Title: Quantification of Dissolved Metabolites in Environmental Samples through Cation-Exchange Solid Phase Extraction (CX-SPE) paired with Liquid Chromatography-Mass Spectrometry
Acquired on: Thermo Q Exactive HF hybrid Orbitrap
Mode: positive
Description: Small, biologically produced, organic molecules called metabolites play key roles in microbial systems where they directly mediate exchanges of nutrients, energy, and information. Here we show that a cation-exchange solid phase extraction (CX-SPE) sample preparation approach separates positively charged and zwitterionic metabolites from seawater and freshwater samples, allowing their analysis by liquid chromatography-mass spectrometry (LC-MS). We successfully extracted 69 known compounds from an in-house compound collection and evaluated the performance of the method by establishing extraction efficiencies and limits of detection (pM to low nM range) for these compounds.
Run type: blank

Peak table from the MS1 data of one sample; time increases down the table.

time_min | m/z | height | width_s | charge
0.36 | 396.169 | 3.3e4 | 94 | -
0.36 | 398.994 | 2.6e4 | 22 | -
0.36 | 136.112 | 2.3e4 | 22 | -
0.36 | 226.211 | 2.2e4 | 22 | -
0.36 | 317.171 | 1.9e4 | 8 | -
0.36 | 318.300 | 1.7e4 | 11 | -
0.37 | 162.103 | 2.9e4 | 96 | -
0.37 | 82.053 | 1.8e4 | 8 | -
0.39 | 105.045 | 1.2e5 | 17 | -
0.39 | 234.185 | 2.3e4 | 65 | -
0.39 | 210.185 | 2.0e4 | 20 | -
0.39 | 167.082 | 1.9e4 | 6 | -
0.39 | 155.118 | 1.8e4 | 10 | -
0.42 | 294.134 | 2.3e4 | 11 | -
0.42 | 663.454 | 1.9e4 | 15 | -
0.42 | 119.086 | 1.8e4 | 8 | -
0.44 | 217.107 | 2.4e4 | 38 | -
0.44 | 371.327 | 2.1e4 | 10 | -
0.44 | 369.101 | 2.0e4 | 13 | -
0.44 | 155.082 | 1.9e4 | 7 | -
0.44 | 397.398 | 1.9e4 | 12 | -
0.44 | 82.945 | 1.8e4 | 32 | -
0.44 | 138.055 | 1.8e4 | 13 | -
0.44 | 251.223 | 1.5e4 | 11 | -
0.45 | 252.025 | 2.3e4 | 71 | -
0.45 | 180.109 | 1.5e4 | 7 | -
0.47 | 88.113 | 1.2e5 | 87 | -
0.47 | 680.480 | 2.7e4 | 10 | -
0.47 | 416.373 | 2.6e4 | 7 | -
0.47 | 392.191 | 2.1e4 | 7 | -
0.47 | 193.159 | 1.6e4 | 13 | -
0.47 | 170.096 | 1.6e4 | 9 | -
0.47 | 127.062 | 1.6e4 | 9 | -
0.48 | 193.095 | 5.5e4 | 98 | -
0.48 | 449.338 | 4.3e4 | 66 | -
0.48 | 406.056 | 2.2e4 | 8 | -
0.48 | 153.066 | 2.2e4 | 17 | -
0.48 | 166.086 | 2.2e4 | 49 | -
0.48 | 218.211 | 2.1e4 | 10 | -
0.48 | 240.233 | 1.5e4 | 7 | -
0.50 | 467.147 | 4.3e4 | 75 | -
0.50 | 403.234 | 2.3e4 | 68 | -
0.50 | 170.129 | 2.2e4 | 10 | -
0.50 | 230.118 | 2.0e4 | 7 | -
0.50 | 67.030 | 1.9e4 | 27 | -
0.50 | 140.071 | 1.5e4 | 8 | -
0.52 | 256.059 | 6.9e4 | 83 | -
0.52 | 445.383 | 4.5e4 | 85 | -
0.52 | 416.021 | 3.4e4 | 20 | -
0.52 | 198.185 | 3.0e4 | 43 | -
0.52 | 484.058 | 2.8e4 | 37 | -
0.52 | 313.143 | 2.2e4 | 26 | -
0.52 | 143.154 | 1.8e4 | 12 | -
0.52 | 115.095 | 1.7e4 | 15 | -
0.52 | 354.336 | 1.7e4 | 4 | -
0.53 | 189.114 | 3.4e4 | 103 | -
0.53 | 421.233 | 2.7e4 | 20 | -
0.53 | 319.055 | 2.1e4 | 16 | -
0.55 | 212.164 | 1.7e4 | 7 | -
0.56 | 251.985 | 2.1e4 | 34 | -
0.56 | 155.082 | 2.1e4 | 10 | -
0.58 | 167.118 | 2.0e4 | 27 | -
0.59 | 391.190 | 2.2e4 | 11 | -
0.61 | 292.036 | 1.0e5 | 78 | -
0.61 | 413.988 | 8.3e4 | 77 | -
0.61 | 512.504 | 2.7e4 | 81 | -
0.61 | 226.108 | 2.2e4 | 31 | -
0.61 | 150.128 | 1.8e4 | 29 | -
0.61 | 258.243 | 1.8e4 | 20 | -
0.61 | 384.978 | 1.6e4 | 12 | -
0.61 | 113.084 | 1.4e4 | 13 | -
0.63 | 302.305 | 3.4e4 | 94 | -
0.63 | 179.126 | 1.5e4 | 6 | -
0.64 | 281.150 | 2.2e4 | 47 | -
0.64 | 155.107 | 1.6e4 | 10 | -
0.66 | 140.986 | 3.3e4 | 94 | -
0.66 | 297.192 | 2.2e4 | 10 | -
0.66 | 314.179 | 1.9e4 | 25 | -
0.66 | 255.207 | 1.7e4 | 6 | -
0.67 | 105.045 | 1.2e5 | 5 | -
0.67 | 246.243 | 4.4e4 | 92 | -
0.67 | 94.053 | 2.2e4 | 13 | -
0.67 | 136.112 | 1.8e4 | 12 | -
0.67 | 210.185 | 1.8e4 | 8 | -
0.69 | 82.066 | 2.0e4 | 10 | -
0.69 | 678.996 | 1.7e4 | 7 | -
0.69 | 158.118 | 1.6e4 | 8 | -
0.71 | 505.120 | 2.8e4 | 63 | -
0.71 | 246.134 | 2.6e4 | 38 | -
0.71 | 215.103 | 2.2e4 | 8 | -
0.71 | 370.186 | 1.9e4 | 8 | -
0.71 | 288.144 | 1.8e4 | 14 | -
0.71 | 105.074 | 1.7e4 | 7 | -
0.72 | 244.264 | 2.2e4 | 68 | -
0.72 | 61.061 | 2.1e4 | 10 | -
0.72 | 308.197 | 1.9e4 | 13 | -
0.72 | 127.062 | 1.5e4 | 6 | -
0.72 | 317.171 | 1.5e4 | 7 | -
0.74 | 105.045 | 1.2e5 | 6 | -
0.74 | 540.535 | 2.4e4 | 44 | -
0.75 | 252.049 | 2.6e4 | 78 | -
0.75 | 76.076 | 2.0e4 | 8 | -
0.75 | 180.113 | 2.0e4 | 20 | -
0.75 | 445.666 | 2.0e4 | 8 | -
0.75 | 164.118 | 1.9e4 | 14 | -
0.75 | 141.066 | 1.8e4 | 22 | -
0.75 | 251.223 | 1.7e4 | 7 | -
0.77 | 506.206 | 3.0e4 | 87 | -
0.77 | 141.113 | 2.4e4 | 36 | -
0.77 | 82.053 | 2.3e4 | 26 | -
0.77 | 218.211 | 2.2e4 | 8 | -
0.77 | 127.050 | 1.9e4 | 8 | -
0.78 | 229.118 | 4.0e4 | 37 | -
0.78 | 251.055 | 2.6e4 | 70 | -
0.78 | 452.322 | 2.3e4 | 29 | -
0.78 | 216.124 | 1.7e4 | 6 | -
0.80 | 179.064 | 3.0e4 | 64 | -
0.80 | 132.056 | 1.9e4 | 32 | -
0.83 | 164.007 | 5.1e4 | 83 | -
0.83 | 230.118 | 1.7e4 | 8 | -
0.83 | 532.439 | 1.7e4 | 7 | -
0.85 | 492.324 | 5.7e4 | 117 | 1
0.85 | 275.278 | 3.9e4 | 87 | -
0.85 | 128.071 | 2.0e4 | 11 | -
0.85 | 130.065 | 1.9e4 | 24 | -
0.85 | 177.113 | 1.9e4 | 11 | -
0.85 | 220.169 | 1.9e4 | 23 | -
0.85 | 104.107 | 1.6e4 | 5 | -
0.85 | 242.284 | 1.6e4 | 10 | -
0.86 | 590.063 | 3.0e4 | 29 | -
0.86 | 318.300 | 2.3e4 | 55 | -
0.86 | 120.056 | 2.2e4 | 11 | -
0.86 | 108.056 | 2.0e4 | 5 | -
0.86 | 439.211 | 1.5e4 | 10 | -
0.86 | 344.228 | 1.5e4 | 17 | -
0.88 | 475.297 | 2.8e4 | 70 | -
0.88 | 239.149 | 2.6e4 | 78 | -
0.88 | 366.211 | 2.5e4 | 42 | -
0.88 | 678.996 | 2.3e4 | 40 | -
0.88 | 210.185 | 2.1e4 | 8 | -
0.88 | 113.046 | 1.8e4 | 13 | -
0.88 | 163.123 | 1.7e4 | 10 | -
0.88 | 255.207 | 1.7e4 | 8 | -
0.88 | 370.234 | 1.7e4 | 6 | -
0.88 | 101.060 | 1.6e4 | 7 | -
0.89 | 372.961 | 2.9e4 | 70 | -
0.89 | 273.254 | 1.9e4 | 8 | -
0.89 | 82.049 | 1.5e4 | 9 | -
0.91 | 456.027 | 8.3e4 | 76 | -
0.91 | 412.390 | 4.0e4 | 83 | -
0.91 | 286.249 | 3.9e4 | 92 | -
0.91 | 182.118 | 1.8e4 | 9 | -
0.91 | 105.070 | 1.5e4 | 8 | -
0.92 | 213.094 | 1.2e5 | 16 | -
0.92 | 162.009 | 9.5e4 | 84 | -
0.92 | 339.621 | 7.3e4 | 87 | -
0.92 | 195.088 | 3.4e4 | 53 | -
0.92 | 280.170 | 2.7e4 | 35 | -
0.92 | 411.260 | 2.6e4 | 78 | -
0.92 | 613.245 | 2.6e4 | 78 | -
0.92 | 247.166 | 2.2e4 | 46 | -
0.92 | 226.211 | 1.8e4 | 29 | -
0.92 | 233.112 | 1.7e4 | 7 | -
0.92 | 147.092 | 1.7e4 | 10 | -
0.92 | 106.066 | 1.6e4 | 11 | -
0.94 | 432.388 | 2.2e4 | 26 | -
0.94 | 227.384 | 2.1e4 | 11 | -
0.94 | 158.081 | 2.0e4 | 6 | -
0.96 | 180.113 | 2.0e4 | 6 | -
0.96 | 89.060 | 1.8e4 | 8 | -
0.96 | 84.058 | 1.7e4 | 7 | -
0.96 | 170.027 | 1.5e4 | 10 | -
0.97 | 150.128 | 1.8e4 | 15 | -
0.99 | 126.077 | 3.3e4 | 20 | -
1.00 | 105.045 | 1.1e5 | 4 | -
1.00 | 313.996 | 4.6e4 | 117 | -
1.00 | 550.709 | 2.4e4 | 6 | -
1.00 | 261.160 | 2.0e4 | 24 | -
1.00 | 158.118 | 1.7e4 | 12 | -
1.00 | 105.034 | 1.7e4 | 6 | -
1.03 | 150.091 | 2.4e4 | 45 | -
1.03 | 493.327 | 1.8e4 | 18 | -
1.05 | 120.056 | 2.0e4 | 20 | -
1.05 | 212.164 | 1.5e4 | 13 | -
1.07 | 503.124 | 6.5e4 | 80 | -
1.07 | 133.064 | 4.9e4 | 419 | -
1.07 | 224.100 | 2.9e4 | 58 | -
1.07 | 288.144 | 2.2e4 | 6 | -
1.07 | 406.204 | 2.0e4 | 11 | -
1.07 | 76.076 | 1.7e4 | 18 | -
1.07 | 354.337 | 1.7e4 | 8 | -
1.07 | 210.185 | 1.5e4 | 7 | -
1.07 | 406.223 | 1.5e4 | 8 | -
1.08 | 105.045 | 1.1e5 | 12 | -
1.08 | 277.199 | 4.3e4 | 124 | -
1.08 | 399.347 | 2.4e4 | 61 | -
1.08 | 207.124 | 2.2e4 | 48 | -
1.08 | 370.186 | 2.0e4 | 21 | -
1.08 | 227.378 | 1.8e4 | 8 | -
1.08 | 104.107 | 1.6e4 | 15 | -
1.10 | 213.094 | 1.2e5 | 6 | -
1.10 | 353.936 | 8.6e4 | 81 | -
1.10 | 139.050 | 3.4e4 | 85 | -
1.10 | 319.055 | 2.6e4 | 51 | -
1.10 | 150.112 | 2.1e4 | 61 | -
1.10 | 204.124 | 2.0e4 | 13 | -
1.10 | 256.264 | 2.0e4 | 24 | -
1.10 | 105.074 | 1.9e4 | 6 | -
1.10 | 182.190 | 1.9e4 | 15 | -
1.10 | 108.056 | 1.8e4 | 15 | -
1.10 | 152.071 | 1.7e4 | 6 | -
1.10 | 283.165 | 1.6e4 | 16 | -
1.10 | 190.098 | 1.4e4 | 9 | -
1.11 | 431.014 | 7.4e4 | 75 | -
1.11 | 447.160 | 3.7e4 | 84 | -
1.11 | 458.025 | 3.6e4 | 55 | -
1.11 | 461.139 | 2.8e4 | 63 | -
1.11 | 474.144 | 2.7e4 | 57 | -
1.11 | 410.184 | 2.6e4 | 24 | -
1.11 | 461.273 | 2.1e4 | 8 | -
1.11 | 227.184 | 2.1e4 | 33 | -
1.11 | 215.103 | 2.0e4 | 25 | -
1.11 | 120.066 | 2.0e4 | 43 | -
1.11 | 209.013 | 1.7e4 | 16 | -
1.11 | 308.197 | 1.7e4 | 16 | -
1.11 | 277.155 | 1.7e4 | 19 | -
1.13 | 181.097 | 2.8e4 | 68 | -
1.13 | 416.021 | 2.4e4 | 50 | -
1.13 | 128.071 | 2.0e4 | 11 | -
1.13 | 410.374 | 1.9e4 | 34 | -
1.13 | 216.066 | 1.7e4 | 15 | -
1.14 | 212.900 | 2.8e4 | 44 | -
1.14 | 126.086 | 2.7e4 | 81 | -
1.14 | 156.102 | 2.3e4 | 48 | -
1.14 | 406.056 | 2.1e4 | 44 | -
1.14 | 422.203 | 2.1e4 | 23 | -
1.16 | 340.123 | 2.1e4 | 16 | -
1.16 | 371.327 | 2.1e4 | 35 | -
1.16 | 106.066 | 1.9e4 | 16 | -
1.16 | 158.081 | 1.6e4 | 16 | -
1.18 | 84.045 | 2.2e4 | 24 | -
1.18 | 141.066 | 2.1e4 | 21 | -
1.18 | 105.034 | 1.6e4 | 8 | -
1.19 | 358.162 | 2.0e4 | 21 | -
1.19 | 357.967 | 1.8e4 | 15 | -
1.19 | 82.945 | 1.8e4 | 19 | -
1.19 | 286.202 | 1.6e4 | 12 | -
1.19 | 364.212 | 1.5e4 | 9 | -
1.21 | 110.080 | 2.0e4 | 20 | -
1.21 | 251.223 | 1.9e4 | 14 | -
1.21 | 416.215 | 1.6e4 | 10 | -
1.22 | 115.051 | 1.7e4 | 8 | -
1.22 | 370.234 | 1.6e4 | 10 | -
1.24 | 399.972 | 3.0e4 | 79 | -
1.24 | 352.321 | 2.4e4 | 11 | -
1.24 | 67.030 | 2.2e4 | 26 | -
1.24 | 244.118 | 2.2e4 | 9 | -
1.24 | 299.160 | 2.1e4 | 18 | -
1.24 | 131.118 | 2.1e4 | 10 | -
1.24 | 220.169 | 2.0e4 | 25 | -
1.24 | 130.061 | 1.9e4 | 9 | -
1.24 | 127.062 | 1.8e4 | 12 | -
1.24 | 191.129 | 1.7e4 | 10 | -
1.24 | 152.107 | 1.6e4 | 7 | -
1.25 | 245.079 | 2.0e4 | 13 | -
1.25 | 152.118 | 1.9e4 | 19 | -
1.25 | 167.118 | 1.8e4 | 21 | -
1.25 | 371.229 | 1.8e4 | 8 | -
1.25 | 163.087 | 1.5e4 | 6 | -
1.25 | 155.082 | 1.5e4 | 8 | -
1.27 | 180.113 | 1.8e4 | 13 | -
1.27 | 105.070 | 1.6e4 | 8 | -
1.29 | 540.535 | 2.1e4 | 27 | -
1.29 | 82.066 | 1.7e4 | 8 | -
1.29 | 82.053 | 1.6e4 | 13 | -
1.30 | 446.168 | 7.6e4 | 96 | -
1.30 | 82.049 | 2.0e4 | 9 | -
1.30 | 261.160 | 1.8e4 | 12 | -
1.30 | 152.071 | 1.6e4 | 8 | -
1.30 | 225.123 | 1.5e4 | 6 | -
1.32 | 108.045 | 1.5e4 | 8 | -
1.32 | 242.285 | 1.5e4 | 8 | -
1.35 | 61.062 | 2.2e4 | 21 | -
1.36 | 550.709 | 2.1e4 | 12 | -
1.36 | 399.347 | 2.0e4 | 8 | -
1.36 | 82.945 | 1.9e4 | 9 | -
1.38 | 680.481 | 1.1e5 | 8 | 1
1.38 | 708.511 | 7.8e4 | 8 | 1
1.38 | 554.176 | 5.4e4 | 7 | -
1.38 | 628.195 | 4.8e4 | 6 | 1
1.38 | 702.213 | 3.8e4 | 6 | 1
1.38 | 164.107 | 2.4e4 | 67 | -
1.38 | 463.131 | 2.0e4 | 6 | -
1.38 | 209.129 | 1.9e4 | 15 | -
1.38 | 422.202 | 1.9e4 | 6 | -
1.38 | 297.192 | 1.8e4 | 5 | -
1.40 | 213.094 | 1.3e5 | 16 | -
1.40 | 663.454 | 7.4e4 | 8 | 1
1.40 | 355.934 | 4.2e4 | 69 | -
1.40 | 536.165 | 4.0e4 | 17 | -
1.40 | 297.082 | 2.8e4 | 8 | -
1.40 | 532.439 | 2.8e4 | 8 | -
1.40 | 537.166 | 2.5e4 | 8 | -
1.40 | 506.039 | 2.5e4 | 68 | -
1.40 | 371.102 | 2.4e4 | 5 | -
1.40 | 166.086 | 2.3e4 | 16 | -
1.40 | 302.223 | 2.0e4 | 25 | -
1.40 | 145.097 | 1.8e4 | 10 | -
1.40 | 185.129 | 1.5e4 | 9 | -
1.40 | 211.169 | 1.4e4 | 12 | -
1.41 | 261.149 | 6.3e4 | 8 | -
1.41 | 211.294 | 3.0e4 | 86 | -
1.41 | 301.143 | 2.3e4 | 11 | -
1.41 | 178.986 | 2.2e4 | 45 | -
1.41 | 217.107 | 2.0e4 | 28 | -
1.41 | 141.113 | 2.0e4 | 8 | -
1.43 | 208.170 | 2.5e4 | 82 | -
1.43 | 421.233 | 2.4e4 | 50 | -
1.43 | 294.134 | 2.1e4 | 13 | -
1.44 | 386.153 | 1.4e5 | 8 | 1
1.44 | 308.128 | 6.4e4 | 8 | -
1.44 | 305.186 | 3.7e4 | 7 | -
1.44 | 223.064 | 3.1e4 | 7 | -
1.44 | 182.118 | 2.0e4 | 4 | -
1.44 | 406.222 | 1.8e4 | 6 | -
1.44 | 169.097 | 1.7e4 | 10 | -
1.46 | 415.211 | 1.2e5 | 23 | 1
1.46 | 215.103 | 2.0e4 | 9 | -
1.46 | 227.363 | 1.8e4 | 6 | -
1.47 | 432.238 | 1.3e5 | 17 | 1
1.47 | 460.270 | 1.2e5 | 16 | 1
1.47 | 106.053 | 8.6e4 | 505 | -
1.47 | 315.159 | 2.4e4 | 16 | -
1.47 | 291.170 | 2.4e4 | 5 | -
1.49 | 341.186 | 1.2e5 | 8 | -
1.49 | 233.117 | 1.2e5 | 7 | -
1.49 | 328.223 | 1.1e5 | 7 | -
1.49 | 239.107 | 6.8e4 | 5 | -
1.49 | 141.030 | 4.9e4 | 7 | -
1.49 | 310.144 | 2.7e4 | 7 | -
1.49 | 226.108 | 2.5e4 | 26 | -
1.49 | 372.182 | 2.4e4 | 5 | -
1.49 | 326.085 | 2.0e4 | 7 | -
1.49 | 327.123 | 1.8e4 | 8 | -
1.49 | 406.204 | 1.7e4 | 5 | -
1.50 | 305.115 | 3.0e4 | 6 | -
1.50 | 358.164 | 2.5e4 | 8 | -
1.50 | 318.206 | 2.5e4 | 4 | -
1.50 | 287.164 | 2.1e4 | 6 | -
1.50 | 422.142 | 2.0e4 | 6 | -
1.52 | 283.165 | 7.2e4 | 7 | -
1.52 | 281.117 | 7.0e4 | 12 | -
1.52 | 300.217 | 6.0e4 | 7 | -
1.52 | 312.159 | 5.6e4 | 11 | -
1.52 | 112.062 | 5.0e4 | 17 | -
1.52 | 314.084 | 2.9e4 | 7 | -
1.52 | 295.133 | 2.4e4 | 10 | -
1.52 | 297.148 | 2.4e4 | 5 | -
1.52 | 103.095 | 2.1e4 | 6 | -
1.54 | 70.066 | 1.3e5 | 94 | -
1.54 | 300.159 | 1.2e5 | 8 | -
1.54 | 219.101 | 1.0e5 | 7 | -
1.54 | 255.159 | 8.4e4 | 7 | -
1.54 | 326.175 | 4.3e4 | 10 | -
1.54 | 263.107 | 3.7e4 | 6 | -
1.54 | 278.118 | 3.4e4 | 7 | -
1.54 | 342.171 | 2.8e4 | 9 | -
1.54 | 296.128 | 2.6e4 | 6 | -
1.54 | 120.056 | 2.5e4 | 7 | -
1.54 | 275.164 | 2.0e4 | 5 | -
1.54 | 101.079 | 2.0e4 | 4 | -
1.55 | 277.083 | 5.5e4 | 7 | -
1.55 | 272.186 | 4.9e4 | 9 | -
1.55 | 239.164 | 3.1e4 | 11 | -
1.55 | 134.097 | 3.0e4 | 11 | -
1.55 | 121.029 | 2.4e4 | 29 | -
1.57 | 322.051 | 7.1e4 | 7 | -
1.57 | 309.112 | 3.0e4 | 7 | -
1.57 | 182.129 | 2.8e4 | 8 | -
1.58 | 259.148 | 6.1e4 | 8 | -
1.58 | 297.162 | 5.5e4 | 18 | -
1.58 | 314.175 | 5.3e4 | 18 | -
1.58 | 316.191 | 5.0e4 | 23 | -
1.58 | 656.253 | 5.0e4 | 87 | -
1.58 | 276.102 | 4.2e4 | 10 | -
1.58 | 258.206 | 4.0e4 | 6 | -
1.58 | 331.201 | 3.8e4 | 26 | -
1.58 | 269.154 | 3.7e4 | 9 | -
1.58 | 608.102 | 3.3e4 | 6 | -
1.58 | 328.155 | 3.2e4 | 16 | -
1.58 | 320.186 | 3.0e4 | 12 | -
1.60 | 239.111 | 7.8e4 | 7 | -
1.60 | 269.117 | 4.9e4 | 11 | -
1.60 | 245.117 | 4.8e4 | 17 | -
1.60 | 172.170 | 4.7e4 | 12 | -
1.60 | 259.133 | 4.7e4 | 15 | -
1.60 | 264.196 | 4.4e4 | 19 | -
1.60 | 273.148 | 4.4e4 | 16 | -
1.60 | 208.154 | 4.3e4 | 8 | -
1.60 | 271.133 | 3.6e4 | 9 | -
